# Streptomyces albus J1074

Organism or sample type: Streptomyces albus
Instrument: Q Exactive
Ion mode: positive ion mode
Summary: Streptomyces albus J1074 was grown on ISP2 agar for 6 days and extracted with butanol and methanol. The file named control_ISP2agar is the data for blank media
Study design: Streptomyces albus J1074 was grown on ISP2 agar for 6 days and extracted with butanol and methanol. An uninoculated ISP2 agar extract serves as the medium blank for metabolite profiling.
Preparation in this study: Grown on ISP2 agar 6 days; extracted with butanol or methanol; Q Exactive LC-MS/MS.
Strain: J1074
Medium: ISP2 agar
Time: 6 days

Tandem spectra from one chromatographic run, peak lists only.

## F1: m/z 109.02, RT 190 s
81.0341   4.42
81.0704   28.03
86.0071   100.00
88.9530   4.02
91.0547   3.33
95.0126   3.28

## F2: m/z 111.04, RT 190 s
83.0498   4.22
87.0046   12.94
88.0048   100.00
93.0704   6.28
97.0100   36.50

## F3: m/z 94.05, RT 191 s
80.0350   25.49
80.9455   3.28
82.0144   100.00
83.0151   4.06

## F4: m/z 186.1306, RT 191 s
89.0422   3.17
93.0371   24.49
95.0164   8.97
107.0526   8.23
121.0679   3.41
127.0939   11.53
145.1043   31.45
162.9070   5.29
163.1148   100.00
181.1256   4.15

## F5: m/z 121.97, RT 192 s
80.9456   85.25
98.9560   22.42
116.9664   100.00
121.9661   4.66

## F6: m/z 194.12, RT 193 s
82.9339   3.59
107.0495   1.35
118.9544   1.83
135.0441   33.03
141.9704   27.00
142.9786   2.12
147.9564   1.59
152.9620   1.49
156.9575   4.68
170.9140   1.59
170.9730   39.70
194.1176   100.00

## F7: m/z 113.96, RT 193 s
81.9965   3.53
90.9481   100.00
91.0012   5.98
108.9586   5.98
113.9639   63.43

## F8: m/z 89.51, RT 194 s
87.0046   100.00

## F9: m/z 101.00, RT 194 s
83.0498   100.00
84.0895   4.58
89.0025   49.93
98.0077   18.80
101.0037   3.50

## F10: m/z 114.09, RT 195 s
90.9482   100.00
91.0015   3.75
108.9588   6.40
114.0916   86.67

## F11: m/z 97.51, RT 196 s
86.0071   100.00
88.9531   5.00
90.9481   6.47
95.0119   4.06

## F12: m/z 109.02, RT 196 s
81.0704   30.86
86.0071   100.00

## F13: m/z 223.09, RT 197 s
81.0706   4.62
95.0859   4.12
96.9130   3.96
112.9998   3.58
121.0283   8.39
139.0389   16.27
145.1006   5.74
149.0234   84.28
163.1118   6.90
177.0542   6.87
195.1496   4.49
199.9979   7.49
223.0939   100.00

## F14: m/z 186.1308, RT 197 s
93.0371   25.73
95.0164   11.66
107.0526   9.35
121.0681   4.25
127.0938   10.96
145.1043   31.23
162.9067   4.40
163.1148   100.00
181.1258   5.64

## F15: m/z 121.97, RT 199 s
80.9456   90.43
98.9560   22.84
116.9664   100.00
121.9664   6.12

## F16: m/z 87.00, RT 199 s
85.0072   100.00

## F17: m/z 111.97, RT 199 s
88.0048   3.65
88.9528   38.50
89.0024   100.00
98.0077   33.94
107.0011   4.39
111.9684   19.86

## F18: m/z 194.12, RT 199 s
82.9338   5.91
107.0492   1.32
113.9639   2.24
116.9663   1.19
120.0444   6.04
135.0441   33.01
141.9703   27.29
142.9791   1.46
147.9575   1.39
152.9624   4.29
156.9572   4.14
170.9729   38.84
194.1175   100.00

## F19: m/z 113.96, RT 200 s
90.9482   100.00
91.0014   6.88
96.0813   3.73
108.9587   7.49
113.9639   71.99

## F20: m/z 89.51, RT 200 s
87.0045   100.00

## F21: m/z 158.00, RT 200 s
97.0080   24.82
102.0916   13.78
106.9922   90.23
111.9688   3.12
125.0026   100.00

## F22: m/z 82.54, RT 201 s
80.0350   100.00

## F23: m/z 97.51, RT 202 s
86.0070   100.00
88.9528   4.26
90.9482   4.58
95.0119   3.92

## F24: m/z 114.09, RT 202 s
90.9482   97.17
91.0579   2.95
96.0812   4.36
108.9586   8.30
114.0916   100.00

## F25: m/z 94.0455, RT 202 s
80.0348   32.54
80.9456   3.71
82.0144   100.00
92.0002   5.18

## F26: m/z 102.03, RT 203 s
81.9968   3.38
88.0236   100.00
90.0011   4.73
97.0080   6.44
97.1203   3.04

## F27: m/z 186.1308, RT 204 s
89.0420   3.45
93.0371   24.76
95.0163   12.56
107.0526   11.33
121.0677   4.37
127.0939   12.05
145.1042   38.67
162.9074   3.45
163.1147   100.00
181.1245   3.31

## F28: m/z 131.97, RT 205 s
80.9933   4.79
86.0969   50.68
88.0047   31.84
89.0024   17.36
90.9037   80.52
90.9482   21.39
97.0095   10.87
99.0037   40.65
104.0094   3.53
108.9140   3.17
113.9639   59.77
115.9646   9.94
121.9664   31.30
122.0193   100.00

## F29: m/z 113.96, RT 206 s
81.9964   4.62
90.9481   100.00
91.0014   8.37
96.0811   5.70
108.9585   4.85
113.9639   78.11

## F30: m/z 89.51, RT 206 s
87.0046   100.00
87.5062   3.32

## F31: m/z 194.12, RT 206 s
82.9336   4.46
107.0492   1.69
118.9541   1.69
135.0440   34.16
138.0550   1.40
141.9703   32.10
142.9788   4.57
152.9622   1.67
156.9566   3.37
170.9145   1.69
170.9730   37.82
188.9237   1.15
194.1175   100.00

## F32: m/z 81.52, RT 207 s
81.0176   100.00
81.0705   75.24

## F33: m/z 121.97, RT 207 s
80.9456   89.84
88.0236   5.26
98.9559   22.64
116.9664   100.00
121.9661   7.14

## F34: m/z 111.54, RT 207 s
88.0047   100.00
88.9529   13.21
89.0024   57.91
93.0703   5.45
97.0099   36.55
98.0075   14.54

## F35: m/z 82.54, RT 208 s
80.0350   100.00

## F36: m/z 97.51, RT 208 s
86.0070   100.00
88.9528   6.30
90.9480   4.17
95.0124   3.60

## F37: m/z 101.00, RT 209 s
83.0497   100.00
84.0896   4.54
89.0025   43.29
90.0013   11.68
98.0076   12.37

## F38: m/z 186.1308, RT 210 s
89.0422   4.15
93.0371   25.90
95.0163   9.68
107.0527   10.28
121.0680   4.73
127.0938   12.43
145.1042   30.66
163.1148   100.00
181.1257   4.23

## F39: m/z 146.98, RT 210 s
84.9602   7.97
91.0548   3.45
105.9541   15.54
119.0856   4.41
123.9645   100.00
124.0148   10.97

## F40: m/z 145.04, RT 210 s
84.9599   3.41
103.9559   14.44
121.9663   100.00
122.0194   38.50
